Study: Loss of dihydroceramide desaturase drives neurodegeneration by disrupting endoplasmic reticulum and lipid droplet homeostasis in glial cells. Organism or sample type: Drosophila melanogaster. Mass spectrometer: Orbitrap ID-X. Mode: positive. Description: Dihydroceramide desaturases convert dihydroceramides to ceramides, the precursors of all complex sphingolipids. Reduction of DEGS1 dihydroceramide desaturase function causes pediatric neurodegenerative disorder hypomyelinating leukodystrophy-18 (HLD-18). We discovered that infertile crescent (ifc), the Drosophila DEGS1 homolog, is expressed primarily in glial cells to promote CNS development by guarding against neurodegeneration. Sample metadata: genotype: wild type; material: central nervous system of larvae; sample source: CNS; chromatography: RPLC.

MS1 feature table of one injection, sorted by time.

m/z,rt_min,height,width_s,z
593.442,17.27,3.2e4,15,-
416.215,17.27,2.8e4,33,-
392.264,17.27,2.5e4,3,-
744.585,17.28,1.0e5,6,1
461.273,17.28,5.9e4,22,-
756.031,17.28,2.8e4,3,-
788.590,17.28,2.6e4,4,-
1484.092,17.28,2.5e4,3,-
1494.085,17.28,1.7e5,5,1
766.513,17.28,9.2e4,6,1
801.648,17.28,5.3e4,5,-
772.595,17.28,5.2e4,4,1
902.480,17.28,3.8e4,6,1
588.468,17.28,3.6e4,10,-
1483.592,17.28,3.4e4,2,-
657.404,17.28,2.6e4,41,-
1497.580,17.28,2.6e4,2,2
708.264,17.29,2.6e4,5,-
684.597,17.29,2.6e4,8,-
1478.091,17.30,1.3e5,5,1
812.511,17.30,8.7e4,6,-
766.505,17.30,5.2e4,3,1
830.505,17.30,3.3e4,7,-
713.557,17.30,2.9e4,6,-
603.438,17.30,2.9e4,11,-
788.497,17.30,6.4e4,6,-
656.582,17.30,6.1e4,8,1
964.452,17.30,4.3e4,8,-
835.496,17.30,4.2e4,7,-
796.534,17.30,3.2e4,6,-
802.483,17.30,3.1e4,7,-
1487.091,17.30,2.8e4,5,-
802.651,17.30,2.8e4,5,-
619.516,17.30,2.7e4,6,-
904.522,17.31,7.4e4,7,1
831.685,17.31,5.5e4,5,-
835.518,17.31,4.9e4,8,1
949.489,17.31,4.4e4,8,1
824.464,17.31,3.3e4,6,-
926.504,17.31,1.4e5,8,1
